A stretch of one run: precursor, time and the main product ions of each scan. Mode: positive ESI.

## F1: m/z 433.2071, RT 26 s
228.124 : 1000; 297.157 : 271; 148.057 : 250; 189.084 : 239; 321.055 : 239; 391.093 : 239; 142.949 : 234; 371.132 : 234; 130.054 : 229; 343.991 : 229; 299.673 : 218; 220.897 : 213; 338.968 : 213; 229.128 : 192; 255.135 : 192; 287.085 : 186; 411.282 : 176; 120.089 : 170

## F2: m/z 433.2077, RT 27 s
228.122 : 1000; 120.081 : 241; 254.992 : 199; 411.198 : 199; 152.967 : 178; 164.903 : 178; 166.087 : 174; 226.125 : 174; 385.215 : 170; 267.069 : 166; 327.142 : 166; 303.014 : 162; 424.230 : 154; 230.138 : 145; 431.525 : 145; 169.043 : 137; 322.922 : 137; 307.252 : 129

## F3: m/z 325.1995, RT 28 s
176.130 : 1000; 102.093 : 209; 285.285 : 186; 173.896 : 160; 103.106 : 145; 292.159 : 145; 192.123 : 142; 136.080 : 140; 120.079 : 137; 178.091 : 137; 177.140 : 135; 135.119 : 120; 135.995 : 117; 193.992 : 117; 149.061 : 115; 150.858 : 115; 160.138 : 112; 268.267 : 112

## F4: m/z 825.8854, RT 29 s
339.906 : 1000; 320.926 : 953; 640.536 : 860; 340.116 : 829; 358.881 : 797; 561.997 : 797; 228.914 : 781; 712.666 : 781; 535.016 : 735; 251.105 : 719; 517.026 : 703; 175.124 : 672; 693.117 : 672; 142.939 : 656; 339.947 : 656; 357.909 : 641; 430.983 : 625; 355.907 : 610

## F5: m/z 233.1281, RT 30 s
98.102 : 1000; 206.987 : 883; 215.176 : 850; 216.167 : 850; 113.967 : 834; 130.048 : 800; 148.091 : 800; 189.975 : 750; 223.106 : 750; 196.144 : 733; 231.042 : 733; 204.931 : 700; 173.086 : 683; 157.957 : 667; 97.885 : 634; 203.992 : 617; 231.171 : 617; 192.971 : 567

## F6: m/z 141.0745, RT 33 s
121.959 : 1000; 122.021 : 928; 116.972 : 911; 125.062 : 893; 122.052 : 875; 121.049 : 803; 139.047 : 803; 123.100 : 732

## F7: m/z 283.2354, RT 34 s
225.742 : 1000; 217.034 : 898; 183.109 : 864; 149.134 : 848; 197.160 : 831; 201.190 : 831; 243.944 : 813; 257.117 : 813; 265.179 : 813; 153.122 : 796; 234.772 : 746; 281.146 : 746; 240.139 : 729; 136.083 : 695; 155.114 : 695; 235.978 : 695; 236.021 : 695; 241.207 : 644

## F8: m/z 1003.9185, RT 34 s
943.987 : 1000; 453.872 : 483; 122.085 : 417; 800.031 : 400; 905.417 : 367; 659.079 : 333; 794.849 : 333; 850.945 : 325; 414.769 : 300; 722.952 : 300; 290.111 : 292; 446.895 : 267; 993.808 : 267; 555.960 : 258; 641.690 : 258; 945.002 : 258; 946.990 : 258; 228.950 : 242

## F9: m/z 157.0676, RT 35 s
110.081 : 1000; 137.039 : 926; 141.092 : 765; 139.075 : 676; 111.972 : 559; 116.991 : 500; 141.961 : 177

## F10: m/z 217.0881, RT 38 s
174.996 : 1000; 109.104 : 687; 215.150 : 687; 215.255 : 650; 177.007 : 626; 215.066 : 602; 198.187 : 578; 110.978 : 554; 201.007 : 530; 192.993 : 458; 115.008 : 446; 141.059 : 397; 180.102 : 385; 147.100 : 60

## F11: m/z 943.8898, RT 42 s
637.508 : 1000; 771.010 : 900; 681.753 : 880; 815.621 : 820; 740.103 : 740; 159.098 : 720; 666.191 : 720; 757.180 : 720; 801.930 : 720; 793.851 : 680; 228.126 : 660; 566.968 : 640; 799.879 : 640; 941.578 : 620; 624.793 : 560; 818.824 : 560; 410.924 : 520; 698.625 : 520

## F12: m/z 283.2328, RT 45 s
238.129 : 1000; 241.263 : 895; 280.981 : 860; 143.101 : 772; 278.063 : 754; 149.023 : 737; 231.875 : 701; 239.920 : 701; 265.196 : 666; 281.191 : 666; 265.252 : 649; 162.974 : 631; 239.042 : 631; 281.129 : 631; 211.108 : 614; 219.209 : 579; 246.240 : 579; 194.001 : 526

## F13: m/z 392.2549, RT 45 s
149.026 : 1000; 302.049 : 577; 304.149 : 577; 249.081 : 423; 311.183 : 423; 270.937 : 414; 167.040 : 406; 205.074 : 387; 350.940 : 342; 279.179 : 306; 123.045 : 279; 345.093 : 270; 372.038 : 270; 301.209 : 216; 374.217 : 198

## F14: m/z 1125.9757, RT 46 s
188.073 : 1000; 922.005 : 600; 205.098 : 383; 922.987 : 304; 957.640 : 229; 132.121 : 221; 203.053 : 208; 188.999 : 192; 756.714 : 192; 175.124 : 183; 922.996 : 183; 189.078 : 179; 159.087 : 167; 729.910 : 154; 923.999 : 154; 435.802 : 150; 75.000 : 137; 235.068 : 137

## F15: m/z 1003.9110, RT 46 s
943.992 : 1000; 945.003 : 273; 783.978 : 253; 616.107 : 242; 370.944 : 227; 601.884 : 206; 820.887 : 206; 675.960 : 201; 158.902 : 196; 209.031 : 191; 922.959 : 191; 753.175 : 186; 893.016 : 186; 939.246 : 175; 245.042 : 165; 747.501 : 165; 945.974 : 160; 704.941 : 155

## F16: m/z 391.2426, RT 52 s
149.024 : 1000; 161.871 : 570; 207.076 : 570; 167.032 : 550; 334.148 : 490; 333.196 : 400; 118.061 : 360; 113.146 : 340; 335.974 : 340; 279.169 : 310; 363.128 : 290; 104.955 : 270; 330.209 : 260; 304.152 : 240

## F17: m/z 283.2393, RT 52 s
243.242 : 1000; 165.906 : 645; 139.940 : 611; 158.047 : 611; 225.219 : 567; 166.086 : 556; 105.942 : 544; 123.120 : 522; 199.177 : 522; 95.867 : 511; 192.068 : 511; 267.076 : 511; 238.236 : 500; 223.089 : 489; 245.236 : 467; 192.987 : 433; 243.037 : 433; 194.989 : 422

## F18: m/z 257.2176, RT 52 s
213.085 : 1000; 239.156 : 919; 255.130 : 903; 224.050 : 823; 128.985 : 774; 108.013 : 678; 204.143 : 678; 215.205 : 629; 171.902 : 613; 153.132 : 581; 170.018 : 549; 219.206 : 532; 149.137 : 516; 226.173 : 403; 203.784 : 258; 241.272 : 258; 181.168 : 145

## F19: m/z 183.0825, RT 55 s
141.964 : 1000; 97.974 : 641; 159.980 : 461; 125.986 : 353; 139.078 : 331; 142.987 : 331; 181.087 : 331; 137.104 : 317; 163.188 : 317; 124.078 : 309; 109.106 : 302; 123.043 : 295; 139.964 : 288; 160.974 : 273; 128.992 : 266; 136.078 : 266; 149.096 : 266; 126.970 : 216

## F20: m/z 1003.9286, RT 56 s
943.995 : 1000; 778.949 : 393; 817.515 : 343; 538.927 : 336; 672.560 : 314; 784.837 : 314; 462.962 : 300; 321.929 : 293; 902.600 : 271; 227.084 : 264; 249.053 : 264; 985.019 : 257; 542.602 : 250; 788.935 : 250; 883.828 : 221; 729.087 : 214; 817.594 : 214; 922.030 : 214

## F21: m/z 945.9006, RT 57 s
943.992 : 1000; 633.369 : 242; 686.526 : 208; 602.080 : 186; 433.881 : 151; 529.026 : 147; 806.021 : 143; 679.914 : 134; 660.992 : 130; 762.193 : 78

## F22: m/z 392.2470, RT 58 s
149.026 : 1000; 201.140 : 281; 303.108 : 265; 353.192 : 255; 347.107 : 209; 178.929 : 204; 290.122 : 194; 279.159 : 189; 330.973 : 179; 225.919 : 168; 277.071 : 163; 335.066 : 158; 347.044 : 102; 330.209 : 77; 355.973 : 41; 162.817 : 26

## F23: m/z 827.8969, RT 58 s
825.959 : 1000; 245.896 : 338; 695.955 : 242; 355.920 : 232; 164.801 : 222; 338.888 : 222; 439.758 : 222; 277.894 : 212; 693.956 : 212; 266.891 : 207; 552.432 : 202; 680.874 : 202; 688.880 : 202; 467.942 : 192; 615.056 : 187; 778.294 : 187; 616.883 : 182; 454.912 : 172

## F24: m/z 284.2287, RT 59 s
152.033 : 1000; 219.203 : 984; 143.118 : 839; 171.136 : 758; 163.000 : 661; 238.015 : 661; 265.257 : 645; 164.985 : 613; 160.076 : 581; 251.133 : 581; 264.160 : 581; 152.967 : 548; 141.125 : 500; 225.219 : 452; 186.986 : 419; 193.998 : 290; 165.054 : 242; 256.948 : 97

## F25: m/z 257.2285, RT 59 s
91.039 : 1000; 195.103 : 1000; 165.876 : 981; 128.015 : 943; 143.025 : 924; 215.086 : 866; 239.193 : 789; 166.985 : 770; 217.201 : 770; 219.211 : 712; 197.090 : 654; 215.208 : 596; 198.094 : 558; 239.153 : 558; 165.172 : 404; 255.164 : 404

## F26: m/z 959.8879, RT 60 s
957.999 : 1000; 738.360 : 663; 952.142 : 579; 319.111 : 554; 841.088 : 542; 782.570 : 518; 754.012 : 470; 757.431 : 446; 716.918 : 434; 697.605 : 422; 859.741 : 422; 700.910 : 398; 790.759 : 398; 957.985 : 398; 888.045 : 374; 692.872 : 361; 738.728 : 313; 958.053 : 289

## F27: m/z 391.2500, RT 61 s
149.024 : 1000; 290.040 : 526; 261.160 : 509; 300.909 : 500; 118.068 : 465; 331.064 : 456; 231.124 : 342; 250.154 : 342; 353.207 : 324; 121.025 : 298; 328.920 : 281; 365.967 : 263; 389.262 : 246; 279.156 : 237; 162.129 : 211; 329.079 : 175; 199.197 : 114

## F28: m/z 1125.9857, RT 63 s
205.100 : 1000; 188.073 : 814; 921.994 : 541; 928.907 : 257; 887.565 : 251; 206.104 : 246; 496.984 : 240; 510.878 : 240; 867.192 : 229; 187.860 : 219; 249.069 : 219; 930.509 : 219; 970.432 : 219; 332.692 : 213; 829.509 : 213; 227.081 : 208; 852.823 : 208; 923.020 : 202

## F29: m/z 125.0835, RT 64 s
105.082 : 1000; 116.944 : 825

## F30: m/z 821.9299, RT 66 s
731.874 : 1000; 227.075 : 907; 819.616 : 907; 714.555 : 704; 727.364 : 685; 488.823 : 648; 735.535 : 648; 709.541 : 629; 573.016 : 574; 553.107 : 556; 577.934 : 556; 731.944 : 500; 552.863 : 481; 706.893 : 463; 727.069 : 463; 358.203 : 259

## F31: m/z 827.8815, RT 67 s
825.964 : 1000; 625.908 : 377; 517.875 : 344; 709.494 : 344; 335.905 : 331; 315.902 : 305; 358.878 : 299; 678.385 : 292; 227.093 : 286; 667.825 : 286; 321.947 : 279; 734.984 : 279; 205.097 : 260; 514.050 : 260; 583.940 : 260; 227.928 : 253; 297.968 : 247; 447.922 : 240

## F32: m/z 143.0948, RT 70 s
125.098 : 1000; 113.057 : 552; 123.012 : 552; 123.974 : 476; 107.084 : 419; 115.056 : 390; 131.980 : 381; 136.934 : 381; 106.000 : 352; 96.082 : 324; 98.118 : 133; 109.056 : 86

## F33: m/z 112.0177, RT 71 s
99.518 : 1000; 98.518 : 707; 82.781 : 672; 99.568 : 224; 84.359 : 103

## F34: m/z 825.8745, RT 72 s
227.078 : 1000; 245.894 : 903; 313.103 : 903; 275.899 : 822; 335.945 : 807; 693.940 : 807; 578.988 : 790; 545.955 : 758; 409.953 : 742; 646.050 : 742; 554.878 : 726; 578.504 : 726; 804.751 : 710; 623.004 : 693; 577.987 : 677; 263.908 : 645; 572.969 : 645; 259.961 : 629

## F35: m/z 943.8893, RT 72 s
249.075 : 1000; 899.996 : 849; 817.032 : 727; 703.986 : 636; 229.089 : 621; 849.931 : 561; 587.456 : 530; 785.279 : 515; 655.860 : 500; 802.049 : 500; 885.024 : 470; 840.033 : 455; 557.774 : 409; 692.213 : 303; 777.080 : 303; 860.769 : 167; 242.864 : 152; 587.881 : 76

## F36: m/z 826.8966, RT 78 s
425.072 : 1000; 673.976 : 1000; 195.070 : 981; 240.936 : 981; 171.949 : 923; 239.138 : 904; 337.911 : 885; 469.926 : 885; 227.940 : 865; 384.190 : 865; 555.005 : 865; 693.946 : 865; 259.940 : 827; 458.980 : 827; 694.005 : 827; 709.622 : 807; 718.434 : 807; 354.155 : 769

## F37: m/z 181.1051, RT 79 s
141.960 : 1000; 101.093 : 838; 82.010 : 716; 97.980 : 648; 158.977 : 608; 159.973 : 595; 151.095 : 581; 91.056 : 567; 145.932 : 554; 124.054 : 541; 139.967 : 541; 163.015 : 459; 160.910 : 432; 146.939 : 419

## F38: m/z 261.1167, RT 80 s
132.103 : 1000; 198.114 : 765; 218.141 : 548; 176.999 : 504; 186.111 : 487; 219.012 : 478; 168.982 : 443; 239.033 : 443; 221.025 : 426; 209.152 : 417; 199.138 : 409; 244.122 : 409; 185.023 : 400; 259.032 : 400; 132.078 : 382; 136.048 : 365; 136.992 : 348; 243.028 : 348

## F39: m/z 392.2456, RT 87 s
149.025 : 1000; 264.833 : 455; 167.039 : 446; 237.059 : 397; 311.169 : 388; 150.030 : 380; 333.055 : 372; 268.930 : 364; 280.178 : 364; 352.176 : 314; 285.110 : 289; 298.081 : 273; 279.113 : 256; 301.361 : 50; 314.161 : 50; 342.667 : 41; 364.917 : 41

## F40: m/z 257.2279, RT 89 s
239.149 : 1000; 164.919 : 941; 169.982 : 694; 149.145 : 659; 191.005 : 636; 101.067 : 612; 197.136 : 612; 179.988 : 588; 224.012 : 565; 165.054 : 553; 107.972 : 541; 141.985 : 541; 215.200 : 541; 121.097 : 530; 163.076 : 518; 167.140 : 506; 255.171 : 506; 217.962 : 494

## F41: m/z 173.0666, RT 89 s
115.044 : 1000; 155.032 : 910; 155.117 : 761; 161.064 : 746; 152.024 : 716; 109.104 : 582; 131.108 : 567; 113.091 : 463; 154.983 : 418

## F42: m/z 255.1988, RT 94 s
114.998 : 1000; 253.127 : 961; 219.227 : 941; 253.139 : 765; 212.142 : 667; 167.881 : 647; 115.079 : 431

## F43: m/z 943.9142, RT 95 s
664.554 : 1000; 761.788 : 853; 717.714 : 771; 518.233 : 640; 587.910 : 623; 462.055 : 607; 838.557 : 590; 895.172 : 590; 778.417 : 525; 292.871 : 508; 605.107 : 492; 884.148 : 410; 942.215 : 295; 878.134 : 230; 936.542 : 213; 758.945 : 148; 928.556 : 131

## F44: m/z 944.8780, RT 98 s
401.941 : 1000; 534.732 : 1000; 667.502 : 955; 322.988 : 887; 683.881 : 773; 831.971 : 750; 255.845 : 727; 662.872 : 591; 788.036 : 568; 825.954 : 546; 924.834 : 523; 882.557 : 477; 836.172 : 295; 587.365 : 227; 461.751 : 136; 193.962 : 114; 597.713 : 114

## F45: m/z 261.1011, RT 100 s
132.103 : 1000; 198.120 : 903; 223.052 : 833; 183.845 : 778; 146.996 : 764; 259.228 : 750; 187.098 : 708; 159.090 : 694; 167.977 : 667; 168.979 : 653; 216.135 : 653; 192.817 : 639; 244.111 : 639; 211.077 : 569; 98.975 : 556; 187.926 : 556; 188.068 : 542; 245.099 : 542

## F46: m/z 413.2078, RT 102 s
212.966 : 1000; 297.120 : 745; 339.229 : 691; 323.274 : 673; 411.207 : 673; 331.216 : 654; 396.866 : 654; 218.988 : 600; 257.108 : 582; 277.188 : 582; 411.372 : 491; 397.119 : 454; 140.183 : 109

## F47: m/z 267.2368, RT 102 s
265.258 : 1000; 253.137 : 980; 183.115 : 959; 239.153 : 918; 195.014 : 857; 265.150 : 796; 177.009 : 776; 223.964 : 776; 225.014 : 776; 205.077 : 755; 221.032 : 755; 225.109 : 755; 115.965 : 673; 265.187 : 673; 131.005 : 653; 219.961 : 653; 220.963 : 612; 178.015 : 408

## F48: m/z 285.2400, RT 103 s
138.059 : 1000; 183.106 : 964; 184.210 : 911; 226.944 : 893; 267.159 : 875; 257.245 : 839; 283.154 : 821; 148.036 : 786; 192.996 : 786; 149.018 : 768; 225.229 : 768; 155.067 : 732; 226.219 : 714; 243.233 : 697; 261.244 : 697; 108.088 : 661; 241.207 : 625; 157.118 : 607

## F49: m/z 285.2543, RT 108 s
191.986 : 1000; 241.975 : 646; 250.176 : 626; 265.264 : 596; 103.078 : 525; 243.236 : 515; 220.012 : 505; 283.149 : 505; 176.113 : 495; 229.165 : 475; 239.027 : 454; 283.264 : 454; 164.919 : 444; 247.247 : 444; 225.115 : 434; 265.034 : 434; 175.100 : 424; 193.995 : 424

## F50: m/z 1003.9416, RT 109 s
943.999 : 1000; 944.990 : 500; 220.074 : 300; 827.339 : 288; 299.919 : 229; 862.546 : 229; 883.734 : 206; 946.000 : 200; 922.967 : 194; 760.701 : 188; 787.886 : 188; 630.094 : 177; 823.279 : 177; 945.450 : 165; 921.987 : 159; 946.992 : 153; 958.234 : 153; 699.879 : 141

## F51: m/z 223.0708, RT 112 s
182.978 : 1000; 217.131 : 691; 205.108 : 595; 141.956 : 532; 207.146 : 500; 93.973 : 489; 200.982 : 468; 140.948 : 436; 142.956 : 436; 183.077 : 383; 206.974 : 383; 128.984 : 372; 207.980 : 372; 184.986 : 351; 221.034 : 330; 136.925 : 255; 149.011 : 191; 151.965 : 159

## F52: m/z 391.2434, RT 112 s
149.026 : 1000; 194.010 : 748; 151.027 : 516; 307.229 : 474; 260.097 : 453; 337.176 : 453; 167.094 : 442; 167.034 : 432; 389.251 : 432; 148.982 : 411; 205.088 : 389; 209.081 : 379; 304.101 : 347; 342.931 : 337; 139.038 : 316; 203.073 : 316; 119.084 : 295; 315.924 : 179

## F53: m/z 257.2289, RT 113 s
220.065 : 1000; 131.005 : 962; 112.027 : 923; 255.110 : 866; 255.235 : 866; 199.107 : 789; 237.215 : 769; 236.933 : 731; 223.042 : 673; 135.029 : 654; 195.076 : 635; 219.201 : 635; 229.213 : 615; 223.102 : 538; 177.946 : 500

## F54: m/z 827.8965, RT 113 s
825.967 : 1000; 354.092 : 509; 337.893 : 481; 228.897 : 454; 443.222 : 435; 245.896 : 407; 449.918 : 407; 243.932 : 398; 590.849 : 389; 330.909 : 380; 539.922 : 370; 825.703 : 370; 692.177 : 361; 370.999 : 352; 447.915 : 343; 581.952 : 343; 753.112 : 343; 695.947 : 324

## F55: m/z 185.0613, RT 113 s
141.960 : 1000; 109.079 : 448; 140.059 : 404; 159.968 : 382; 183.066 : 382; 145.930 : 338; 125.993 : 309; 143.965 : 294; 140.988 : 287; 121.067 : 265; 137.102 : 257; 183.099 : 257; 143.996 : 206; 123.085 : 191; 169.083 : 162; 169.101 : 103; 128.952 : 96

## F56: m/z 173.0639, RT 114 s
155.107 : 1000; 153.047 : 972; 116.072 : 722; 132.007 : 625; 128.981 : 611; 111.052 : 569; 158.091 : 486; 155.124 : 444

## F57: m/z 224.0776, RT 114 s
142.966 : 1000; 208.107 : 906; 181.060 : 875; 161.988 : 844; 158.985 : 828; 141.960 : 813; 183.029 : 813; 199.012 : 797; 209.144 : 782; 207.051 : 734; 153.966 : 719; 191.011 : 719; 136.993 : 687; 174.044 : 609; 121.041 : 594; 165.098 : 594; 204.075 : 547; 209.018 : 547

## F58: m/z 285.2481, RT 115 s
223.101 : 1000; 193.996 : 748; 283.161 : 678; 265.135 : 522; 125.139 : 504; 241.100 : 496; 164.991 : 478; 151.009 : 469; 152.061 : 469; 165.088 : 461; 227.106 : 461; 181.991 : 435; 223.158 : 409; 225.122 : 409; 215.064 : 400; 121.104 : 383; 147.045 : 383; 243.238 : 383

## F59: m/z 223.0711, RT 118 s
221.074 : 1000; 141.961 : 851; 182.125 : 851; 207.063 : 838; 185.097 : 770; 204.089 : 743; 221.156 : 676; 206.121 : 622; 215.054 : 595; 221.120 : 581; 185.999 : 568; 128.983 : 554; 184.964 : 541; 97.976 : 527; 174.078 : 514; 179.066 : 500; 165.054 : 446; 195.078 : 432

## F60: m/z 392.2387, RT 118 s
149.030 : 1000; 354.196 : 544; 318.959 : 535; 113.138 : 525; 167.040 : 495; 387.842 : 465; 124.891 : 436; 164.914 : 436; 213.080 : 426; 85.084 : 416; 121.027 : 416; 349.135 : 406; 150.031 : 376; 311.166 : 366; 316.925 : 327; 333.949 : 327; 207.100 : 317; 223.092 : 257

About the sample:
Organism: Homo sapiens
Mass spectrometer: maXis
Extract: ethanol-water (1:1)
Method: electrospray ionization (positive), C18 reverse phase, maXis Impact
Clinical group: healthy
Material: skin swab
Data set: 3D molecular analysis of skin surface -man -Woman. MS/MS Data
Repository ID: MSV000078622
